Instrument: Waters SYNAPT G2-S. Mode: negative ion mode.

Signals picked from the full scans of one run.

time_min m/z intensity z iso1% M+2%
0.19 338.856 1.2e3 - - -
0.39 207.861 2.1e3 - - -
0.39 103.884 1.5e3 - - -
0.44 178.917 4.3e3 - - -
0.44 305.758 1.5e3 - - -
0.46 206.903 8.9e3 - - -
0.56 336.745 1.8e4 1 11 25
0.56 146.888 1.5e4 1 4 -
0.56 307.752 1.2e4 1 26 11
0.56 453.634 6.7e3 1 14 29
0.56 554.533 6.2e3 1 19 50
0.56 482.628 6.0e3 - - -
0.56 102.913 5.1e3 - - -
0.56 408.650 4.6e3 1 8 -
0.56 304.807 3.8e3 - - -
0.56 262.770 3.3e3 - - -
0.56 599.516 3.2e3 - - -
0.56 484.626 3.0e3 - - -
0.56 466.659 2.8e3 - - -
0.56 340.721 2.7e3 - - -
0.56 334.751 2.6e3 - - -
0.56 340.740 1.8e3 - - -
0.56 628.511 1.7e3 - - -
0.56 558.529 1.7e3 - - -
0.56 451.639 1.5e3 - - -
0.56 335.749 1.4e3 - - -
0.56 194.839 1.3e3 - - -
0.56 218.794 1.3e3 - - -
0.58 320.778 5.4e3 - - -
0.58 476.615 3.1e3 - - -
0.58 158.924 1.8e3 - - -
0.58 622.497 1.5e3 - - -
0.58 667.479 1.4e3 - - -
0.60 472.675 8.2e3 1 9 -
0.60 174.897 5.6e3 - - -
0.60 521.599 4.0e3 1 26 29
0.60 589.562 1.6e3 - - -
0.60 404.710 1.3e3 - - -
0.61 190.864 2.4e4 1 6 7
0.61 540.640 5.9e3 - - -
0.61 443.682 4.2e3 - - -
0.61 880.471 2.1e3 - - -
0.61 392.763 2.0e3 - - -
0.61 242.861 1.9e3 - - -
0.61 660.602 1.5e3 - - -
0.61 404.746 1.4e3 - - -
0.61 310.826 1.3e3 - - -
0.61 375.716 1.3e3 - - -
0.61 511.647 1.3e3 - - -
0.63 248.876 3.5e4 - - -
0.63 394.758 3.2e4 1 9 11
0.63 588.701 3.1e4 - - -
0.63 316.841 2.9e4 - - -
0.63 520.736 2.8e4 - - -
0.63 452.771 2.7e4 1 10 3
0.63 112.947 2.4e4 - - -
0.63 384.806 2.2e4 1 7 -
0.63 656.666 1.9e4 - - -
0.63 326.793 1.8e4 1 7 13
0.63 724.631 1.4e4 - - -
0.63 598.653 1.3e4 1 11 14
0.63 666.618 1.3e4 - - -
0.63 180.912 1.3e4 - - -
0.63 258.828 1.1e4 1 6 7
0.63 734.583 1.0e4 - - -
0.63 462.723 1.0e4 - - -
0.63 530.688 8.9e3 1 10 20
0.63 802.548 7.0e3 - - -
0.63 744.535 4.3e3 - - -
0.63 676.572 3.5e3 1 29 -
0.63 812.498 2.5e3 - - -
0.63 582.686 2.3e3 - - -
0.63 501.696 2.3e3 - - -
0.63 514.721 2.2e3 - - -
0.63 378.791 2.1e3 - - -
0.63 188.869 1.9e3 - - -
0.63 254.832 1.7e3 - - -
0.63 507.705 1.7e3 - - -
0.63 650.652 1.6e3 - - -
0.63 446.756 1.5e3 - - -
0.63 647.577 1.5e3 - - -
0.63 643.634 1.3e3 - - -
0.65 365.765 4.0e3 - - -
0.65 439.741 2.3e3 - - -
0.65 371.776 2.0e3 - - -
0.65 433.729 1.7e3 - - -
0.65 292.888 1.7e3 - - -
0.65 564.748 1.4e3 - - -
0.65 297.800 1.3e3 - - -
0.67 360.853 1.4e3 - - -
0.67 156.958 1.2e3 - - -
0.73 377.037 4.4e3 - - -
0.73 185.851 4.0e3 - - -
0.75 205.812 7.1e3 - - -
0.75 207.809 6.8e3 1 5 34
0.75 127.853 3.0e3 - - -
0.75 163.825 2.2e3 - - -
0.75 187.847 2.2e3 - - -
0.76 197.782 5.6e4 - - -
0.76 195.785 4.3e4 - - -
0.76 160.820 3.5e4 - - -
0.76 162.817 3.3e4 - - -
0.76 199.778 2.4e4 - - -
0.76 164.814 1.0e4 - - -
0.76 201.775 5.2e3 - - -
0.76 125.856 3.9e3 - - -
0.76 193.790 2.5e3 - - -
0.76 161.828 2.4e3 - - -
0.76 158.825 1.8e3 - - -
0.76 166.811 1.6e3 - - -
0.83 178.896 1.9e3 - - -
0.83 141.849 1.8e3 - - -
0.83 143.846 1.2e3 - - -
0.85 187.836 2.4e3 - - -
0.85 215.840 1.6e3 - - -
0.88 297.788 2.2e3 - - -
0.88 126.863 1.6e3 - - -
0.92 340.792 1.4e3 - - -
0.93 206.945 2.8e3 - - -
0.93 207.903 1.4e3 - - -
0.95 235.895 3.6e3 1 6 -
0.95 136.891 1.5e3 - - -
0.99 180.875 2.4e3 - - -
0.99 263.831 1.4e3 - - -
1.00 190.903 5.6e3 - - -
1.00 146.919 5.1e3 - - -
1.00 307.816 4.9e3 - - -
1.00 178.954 1.9e3 - - -
1.00 352.808 1.5e3 - - -
1.07 453.750 2.7e3 1 19 -
1.08 207.914 1.6e3 - - -
1.10 235.907 4.0e3 - - -
1.10 239.883 1.6e3 - - -
1.10 408.758 1.2e3 - - -
1.12 180.958 2.2e3 - - -
1.12 352.825 1.7e3 - - -
1.12 308.836 1.6e3 - - -
1.13 180.885 1.3e3 1 22 -
1.19 336.832 5.1e3 1 13 -
1.19 476.737 1.4e3 - - -
1.20 146.926 6.2e3 1 6 -
1.20 320.861 2.2e3 - - -
1.20 194.889 1.4e3 - - -
1.22 521.733 1.4e3 1 32 18
1.24 178.963 3.1e3 - - -
1.27 263.845 1.5e3 - - -
1.29 340.809 2.0e3 - - -
1.31 206.956 4.7e3 - - -
1.40 146.939 5.8e3 - - -
1.40 308.865 1.4e3 - - -
1.45 336.861 4.1e3 1 16 -
1.45 352.856 1.6e3 - - -
1.51 521.777 1.6e3 1 15 -
1.52 340.838 2.1e3 - - -
1.52 453.790 1.7e3 - - -
1.54 102.949 2.1e3 - - -
1.59 263.867 1.3e3 - - -
4.90 240.912 1.4e3 - - -
5.02 102.948 2.1e3 - - -
5.55 194.906 1.3e3 - - -
5.71 178.978 3.4e3 - - -
5.87 320.888 2.3e3 - - -
6.31 271.067 1.2e3 - - -
6.38 146.961 1.7e3 - - -
6.56 271.067 1.3e3 - - -
6.62 174.956 5.7e3 - - -
6.67 187.098 4.5e3 1 15 -
6.68 175.113 1.4e3 - - -
6.70 492.149 1.8e3 - - -
6.75 247.098 3.2e3 1 26 -
6.75 138.019 1.5e3 - - -
6.83 285.081 1.9e3 - - -
6.97 180.974 2.7e3 - - -
6.99 285.081 1.5e3 - - -
7.06 201.114 1.3e3 - - -
7.07 301.101 1.3e3 1 20 -
7.14 239.903 1.8e3 - - -
7.15 659.396 4.0e3 1 44 -
7.15 249.113 1.4e3 - - -
7.15 412.083 1.4e3 1 21 -
7.17 263.877 6.5e3 1 11 82
7.17 383.208 1.6e3 - - -
7.17 381.192 1.5e3 1 23 -
7.19 365.197 1.8e4 1 18 -
7.19 367.213 1.4e4 1 23 7
7.19 396.884 3.5e3 - - -
7.19 435.200 3.4e3 1 20 -
7.19 467.137 3.3e3 1 24 13
7.19 510.121 2.1e3 1 24 -
7.19 512.134 1.9e3 1 34 -
7.19 332.194 1.5e3 - - -
7.19 285.186 1.3e3 - - -
7.20 347.186 7.0e3 1 23 -
7.20 299.095 2.2e3 - - -
7.20 433.185 2.2e3 1 26 -
7.20 465.122 2.1e3 1 49 -
7.20 329.176 1.9e3 1 30 -
7.24 165.978 9.3e3 - - -
7.24 394.887 5.7e3 1 16 -
7.24 267.872 1.4e3 - - -
7.29 257.040 1.5e3 - - -
7.32 207.102 3.0e3 - - -
7.34 337.202 2.7e4 1 23 -
7.34 301.180 2.2e4 1 19 3
7.34 319.191 2.2e4 1 21 3
7.34 257.191 6.6e3 1 16 -
7.34 437.127 6.6e3 1 24 18
7.34 405.189 6.5e3 1 23 7
7.34 482.124 4.0e3 1 26 6
7.34 233.118 2.7e3 - - -
7.34 363.181 2.3e3 1 33 -
7.34 189.128 1.9e3 1 18 -
7.34 421.161 1.8e3 - - -
7.34 395.171 1.8e3 1 27 -
7.34 453.170 1.5e3 - - -
7.34 505.114 1.2e3 - - -
7.36 215.128 2.5e3 - - -
7.38 379.174 1.7e3 - - -
7.38 145.930 1.7e3 - - -
7.39 206.973 6.9e3 - - -
7.39 168.029 1.4e3 - - -
7.41 331.191 6.8e3 - - -
7.41 449.126 2.4e3 - - -
7.43 242.176 7.8e3 1 11 -
7.43 207.931 1.4e3 - - -
7.46 235.927 5.6e3 - - -
7.46 429.159 1.5e3 - - -
7.47 349.202 2.9e4 1 22 -
7.47 417.189 2.8e3 1 23 -
7.47 395.207 2.7e3 - - -
7.47 352.853 1.8e3 - - -
7.47 494.124 1.2e3 - - -
7.47 348.030 1.2e3 - - -
7.49 249.112 7.0e3 1 12 -
7.49 347.186 4.7e3 - - -
7.49 329.232 2.3e3 - - -
7.51 419.205 3.2e4 - - -
7.51 701.428 9.0e3 1 57 -
7.51 453.145 6.3e3 - - -
7.51 467.186 5.8e3 - - -
7.51 441.187 2.4e3 - - -
7.51 417.160 2.0e3 - - -
7.52 709.451 1.4e4 - - -
7.52 711.432 3.9e3 - - -
7.52 449.194 3.8e3 - - -
7.52 1147.538 2.6e3 - - -
7.52 733.365 1.3e3 - - -
7.54 351.296 1.3e5 - - -
7.54 707.415 1.8e4 - - -
7.54 157.065 1.9e3 - - -
7.54 315.749 1.4e3 - - -
7.54 323.221 1.3e3 - - -
7.54 213.091 1.3e3 - - -
7.56 231.102 9.7e3 1 16 -
7.56 271.227 6.2e3 - - -
7.56 174.104 4.4e3 - - -
7.56 171.117 3.6e3 - - -
7.56 703.392 2.7e3 - - -
7.56 67.054 2.6e3 - - -
7.56 214.135 1.8e3 - - -
7.56 333.759 1.8e3 - - -
7.56 313.179 1.7e3 - - -
7.56 147.081 1.4e3 - - -
7.56 183.102 1.4e3 - - -
7.56 263.201 1.2e3 - - -
7.58 135.080 7.1e3 1 10 -
7.58 191.143 6.7e3 1 14 -
7.58 221.117 6.4e3 1 18 -
7.58 251.128 5.7e3 1 20 -
7.58 334.233 5.6e3 - - -
7.58 704.388 4.7e3 1 41 -
7.58 207.137 2.3e3 - - -
7.58 121.064 2.3e3 - - -
7.58 213.127 2.1e3 - - -
7.58 243.211 1.3e3 - - -
7.58 333.174 1.3e3 - - -
7.59 289.217 3.6e4 1 22 4
7.59 175.112 2.7e4 1 13 -
7.59 1055.672 2.1e4 1 64 25
7.59 207.102 1.6e4 1 17 -
7.59 161.096 1.1e4 1 17 -
7.59 187.112 9.7e3 - - -
7.59 173.096 7.2e3 - - -
7.59 159.080 6.6e3 - - -
7.59 269.190 5.7e3 1 24 -
7.59 253.196 5.5e3 1 19 -
7.59 203.143 5.3e3 - - -
7.59 316.221 4.8e3 - - -
7.59 215.107 4.6e3 1 17 -
7.59 163.111 4.1e3 - - -
7.59 219.102 3.4e3 - - -
7.59 209.118 3.3e3 - - -
7.59 109.065 2.8e3 - - -
7.59 188.118 2.7e3 - - -
7.59 223.133 2.5e3 - - -
7.59 171.080 2.3e3 - - -
7.59 273.186 2.3e3 - - -
7.59 241.159 2.0e3 - - -
7.59 215.143 1.8e3 - - -
7.59 685.434 1.7e3 1 49 -
7.59 230.164 1.7e3 - - -
7.59 160.087 1.6e3 - - -
7.59 361.201 1.6e3 - - -
7.59 172.088 1.5e3 - - -
7.59 205.122 1.3e3 - - -
7.59 218.129 1.3e3 - - -
7.61 703.445 9.8e6 1 39 10
7.61 351.218 4.8e6 1 20 3
7.61 315.196 3.9e6 1 21 -
7.61 333.207 3.8e6 1 20 2
7.61 271.206 1.5e6 1 18 2
7.61 189.128 4.8e5 1 13 1
7.61 233.118 2.7e5 1 14 -
7.61 235.133 7.0e4 1 15 2
7.61 217.159 2.6e4 1 17 -
7.61 243.174 2.0e4 1 18 -
7.61 705.502 1.6e4 - - -
7.61 297.185 1.2e4 1 23 -
7.61 704.639 6.9e3 - - -
7.61 229.159 4.4e3 - - -
7.61 291.197 4.3e3 1 25 -
7.61 206.130 4.0e3 - - -
7.61 262.120 3.1e3 - - -
7.61 145.065 3.0e3 - - -
7.61 255.174 3.0e3 - - -
7.61 204.114 2.7e3 - - -
7.61 185.096 2.6e3 - - -
7.61 353.170 2.2e3 - - -
7.61 749.412 1.5e3 - - -
7.63 705.007 2.8e3 - - -
7.63 704.261 2.4e3 - - -
7.63 239.165 1.8e3 - - -
7.63 750.343 1.6e3 - - -
7.64 710.455 1.0e4 1 11 -
7.64 708.420 7.0e3 - - -
7.64 1116.592 5.1e3 - - -
7.64 704.969 4.0e3 - - -
7.64 768.363 2.2e3 - - -
7.64 751.343 1.8e3 - - -
7.64 351.187 1.7e3 - - -
7.66 1109.591 1.4e5 1 59 47
7.66 1108.586 5.5e4 - - -
7.66 1093.622 3.9e4 1 64 26
7.66 727.403 3.9e4 1 46 11
7.66 739.353 2.6e4 1 41 15
7.66 721.342 1.3e4 1 46 34
7.66 752.361 8.3e3 1 57 -
7.66 1107.593 7.7e3 - - -
7.66 1079.633 7.2e3 1 54 28
7.66 708.456 7.0e3 - - -
7.66 703.330 4.1e3 - - -
7.66 1104.590 2.5e3 1 63 -
7.66 769.351 2.5e3 1 51 52
7.66 1118.587 2.4e3 1 65 -
7.66 415.187 2.1e3 - - -
7.66 787.365 2.0e3 - - -
7.66 705.372 1.9e3 - - -
7.66 766.369 1.9e3 - - -
7.66 1102.618 1.8e3 - - -
7.66 737.356 1.8e3 - - -
7.66 689.404 1.4e3 - - -
7.66 381.193 1.4e3 - - -
7.68 725.426 3.3e5 1 39 9
7.68 756.356 2.2e5 1 69 22
7.68 741.400 4.5e4 1 43 17
7.68 1077.653 1.6e4 1 66 27
7.68 754.360 1.3e4 1 75 -
7.68 351.242 1.2e4 - - -
7.68 747.408 1.1e4 1 42 12
7.68 1163.509 7.3e3 1 69 61
7.68 414.213 5.7e3 1 25 -
7.68 433.132 4.1e3 - - -
7.68 451.112 1.8e3 - - -
7.68 377.160 1.7e3 - - -
7.68 766.359 1.6e3 - - -
7.68 491.167 1.4e3 - - -
7.70 703.555 7.6e4 - - -
7.70 1130.567 1.5e4 1 94 41
7.70 1099.637 1.1e4 1 64 35
7.70 387.194 5.3e3 1 24 40
7.70 1146.537 4.5e3 1 79 46
7.70 1106.589 3.6e3 - - -
7.70 337.179 3.1e3 - - -
7.70 761.359 2.6e3 - - -
7.70 738.348 2.2e3 - - -
7.70 823.392 2.2e3 1 50 -
7.70 761.335 1.6e3 1 61 -
7.70 1128.570 1.6e3 - - -
7.70 769.390 1.5e3 - - -
7.70 132.867 1.4e3 - - -
7.71 677.410 6.0e3 1 43 -
7.71 1117.590 3.7e3 - - -
7.71 449.117 3.1e3 - - -
7.71 1101.608 2.4e3 1 39 -
7.71 471.170 2.1e3 - - -
7.71 687.360 2.1e3 - - -
7.71 839.279 1.9e3 1 63 -
7.71 786.367 1.9e3 - - -
7.71 705.333 1.8e3 - - -
7.71 798.365 1.6e3 1 70 -
